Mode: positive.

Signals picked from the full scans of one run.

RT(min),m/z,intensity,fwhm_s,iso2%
2.73,737.387,4.8e3,3,-
2.73,622.800,4.0e3,2,-
2.73,378.164,3.7e3,3,-
2.74,620.316,4.9e3,2,-
2.74,394.872,3.9e3,3,-
2.74,413.883,1.5e4,2,-
2.74,478.240,8.9e3,2,-
2.74,637.321,4.4e3,3,-
2.74,426.530,3.9e3,1,-
2.75,538.783,1.7e4,2,-
2.75,400.585,6.8e3,2,-
2.75,539.280,5.0e3,2,-
2.75,432.279,3.1e4,2,-
2.75,437.235,2.8e4,2,-
2.75,300.199,1.9e4,2,-
2.75,538.531,1.3e4,2,-
2.75,600.385,1.1e4,3,-
2.75,415.251,9.8e3,2,-
2.75,365.868,5.2e3,1,-
2.75,548.289,4.9e3,2,-
2.76,263.138,8.0e3,2,-
2.76,360.239,5.0e3,3,-
2.76,576.799,5.0e3,2,-
2.76,384.874,1.0e4,3,-
2.76,688.770,8.2e3,2,-
2.76,118.122,6.0e3,3,-
2.76,385.203,5.2e3,2,-
2.76,669.800,4.1e3,2,-
2.77,456.485,1.1e4,2,-
2.77,343.129,8.0e3,2,-
2.77,507.936,4.6e3,2,-
2.77,381.204,3.8e3,2,-
2.77,532.666,3.6e3,2,-
2.78,397.227,1.5e4,2,-
2.78,456.237,1.0e4,2,-
2.78,583.312,9.1e3,2,-
2.78,437.737,6.2e3,2,-
2.78,492.653,6.1e3,2,-
2.78,492.448,5.0e3,2,-
2.78,615.313,3.9e3,2,-
2.78,437.990,4.9e3,2,-
2.78,443.626,4.5e3,1,-
2.78,615.563,4.4e3,2,-
2.79,248.220,1.3e4,2,-
2.79,441.789,6.9e3,2,-
2.79,882.563,5.6e3,2,-
2.79,492.849,5.0e3,2,-
2.80,481.748,1.0e4,2,-
2.80,481.497,8.9e3,2,-
2.80,328.222,4.8e3,2,-
2.80,555.362,3.9e3,2,-
2.80,255.945,1.3e4,23,-
2.80,609.298,9.4e3,2,15
2.80,305.152,6.2e3,2,-
2.80,640.340,5.6e3,2,-
2.81,640.141,5.5e3,2,-
2.81,443.264,4.6e3,2,-
2.81,243.133,4.1e3,2,-
2.82,434.230,3.8e3,2,-
2.82,578.307,6.9e3,2,-
2.82,126.989,4.7e3,15,-
2.83,238.570,4.1e3,2,-
2.83,498.943,4.0e3,1,-
2.84,476.305,2.4e4,2,-
2.84,481.262,1.8e4,2,-
2.84,239.966,6.7e3,15,-
2.84,459.275,4.6e3,3,-
2.84,431.999,7.1e3,3,-
2.84,139.987,4.8e3,23,-
2.85,461.198,1.9e4,2,-
2.85,307.482,1.7e4,3,-
2.85,597.991,4.6e3,3,-
2.86,538.531,6.8e3,2,-
2.86,433.945,6.5e3,2,-
2.86,538.279,6.0e3,3,-
2.86,434.195,5.2e3,2,-
2.86,578.252,4.9e3,2,-
2.86,847.896,3.8e3,2,-
2.87,594.615,6.3e3,2,-
2.87,500.189,5.2e3,2,-
2.87,481.219,4.3e3,2,-
2.87,333.796,3.9e3,2,-
2.87,439.160,3.8e3,2,-
2.87,961.423,3.7e3,2,-
2.87,393.200,2.3e4,2,-
2.87,469.751,1.3e4,2,-
2.87,469.499,1.2e4,2,-
2.87,552.784,6.8e3,2,-
2.87,552.534,6.1e3,2,-
2.87,625.664,5.5e3,2,-
2.88,393.204,2.4e4,2,-
2.88,393.452,2.1e4,2,-
2.88,516.313,1.7e4,2,-
2.88,523.932,1.3e4,3,-
2.88,520.801,7.9e3,2,-
2.88,402.940,3.7e3,2,-
2.88,236.070,3.6e3,7,-
2.89,577.551,4.2e3,2,-
2.90,462.740,3.9e3,2,-
2.90,681.380,3.9e3,2,-
2.91,520.331,1.9e4,2,-
2.91,525.286,1.1e4,2,-
2.92,239.966,7.5e3,16,-
2.92,624.819,7.3e3,2,-
2.92,583.802,4.3e3,2,-
2.93,572.815,1.1e4,2,-
2.93,394.860,5.5e3,3,-
2.93,591.788,4.4e3,2,-
2.93,483.762,5.3e3,3,-
2.93,506.506,4.8e3,2,-
2.93,304.209,4.5e3,2,-
2.94,255.942,1.2e4,5,-
2.94,506.757,5.4e3,2,-
2.94,257.979,4.3e3,2,-
2.94,126.994,4.5e3,4,-
2.95,563.277,1.0e4,2,-
2.95,554.070,4.0e3,2,-
2.95,448.208,5.6e3,2,-
2.95,218.974,4.2e3,21,-
2.97,746.051,4.1e3,2,-
2.97,564.357,1.3e4,2,-
2.97,569.315,7.2e3,2,-
2.98,360.213,3.8e3,2,-
2.98,374.227,8.9e3,2,-
2.99,459.478,1.1e4,3,-
2.99,459.232,1.0e4,2,-
2.99,612.331,9.4e3,2,-
2.99,666.750,8.0e3,2,-
2.99,673.344,6.0e3,2,-
2.99,611.967,4.4e3,2,-
3.00,666.348,1.2e4,2,-
3.00,666.549,1.1e4,2,-
3.00,666.151,6.7e3,3,-
3.00,555.459,6.2e3,2,-
3.00,666.946,5.4e3,2,-
3.00,183.185,5.3e3,3,-
3.00,555.621,5.0e3,2,-
3.00,257.975,4.4e3,6,-
3.01,273.955,5.2e3,2,-
3.01,237.002,5.1e3,6,-
3.01,783.354,3.6e3,2,-
3.02,188.918,1.2e4,1,-
3.02,231.907,8.7e3,31,-
3.02,120.080,7.8e3,1,-
3.02,100.112,7.3e3,3,-
3.02,77.039,5.2e3,2,-
3.03,783.854,7.3e3,2,-
3.03,608.384,9.3e3,2,-
3.03,535.559,3.9e3,2,-
3.05,463.214,4.6e3,2,-
3.06,360.212,9.2e3,2,-
3.06,520.273,7.4e3,3,-
3.06,695.820,4.1e3,2,-
3.06,696.073,4.0e3,2,-
3.06,258.215,2.8e4,2,-
3.07,515.419,1.4e4,2,-
3.07,231.910,5.4e3,2,-
3.08,491.731,6.6e3,2,-
3.08,627.323,3.6e3,3,-
3.09,556.989,1.1e4,2,-
3.09,491.258,7.9e3,2,-
3.09,273.955,4.7e3,3,-
3.09,652.411,6.6e3,2,-
3.10,218.974,4.3e3,3,-
3.10,505.593,5.8e3,2,-
3.11,231.907,5.5e3,3,-
3.11,243.206,1.5e4,2,-
3.11,112.978,1.4e4,257,-
3.11,497.214,1.3e4,2,-
3.11,463.214,8.0e3,2,-
3.12,506.515,6.3e3,2,-
3.12,326.826,9.2e3,2,-
3.12,506.267,6.9e3,3,-
3.12,489.734,6.3e3,2,-
3.12,451.221,4.3e3,2,-
3.12,633.318,4.0e3,2,-
3.12,680.359,4.0e3,2,-
3.13,422.553,6.7e3,2,-
3.13,655.888,4.0e3,2,-
3.13,185.114,4.6e3,8,-
3.14,273.166,1.3e4,3,-
3.14,713.420,7.3e3,2,-
3.14,696.435,4.3e3,2,-
3.14,357.220,3.9e3,2,-
3.15,229.139,1.5e4,3,-
3.15,260.185,1.7e4,2,-
3.15,559.345,5.4e3,2,-
3.15,173.081,4.6e3,3,-
3.15,702.626,4.2e3,2,-
3.15,702.372,3.9e3,2,-
3.16,229.142,1.7e4,4,-
3.16,217.107,8.2e3,3,-
3.16,562.306,6.2e3,3,-
3.16,562.502,5.6e3,3,-
3.16,419.187,5.0e3,2,-
3.16,439.701,4.9e3,1,-
3.16,562.105,4.4e3,2,-
3.16,358.713,6.1e3,2,-
3.16,236.999,5.1e3,8,-
3.17,257.979,4.6e3,3,-
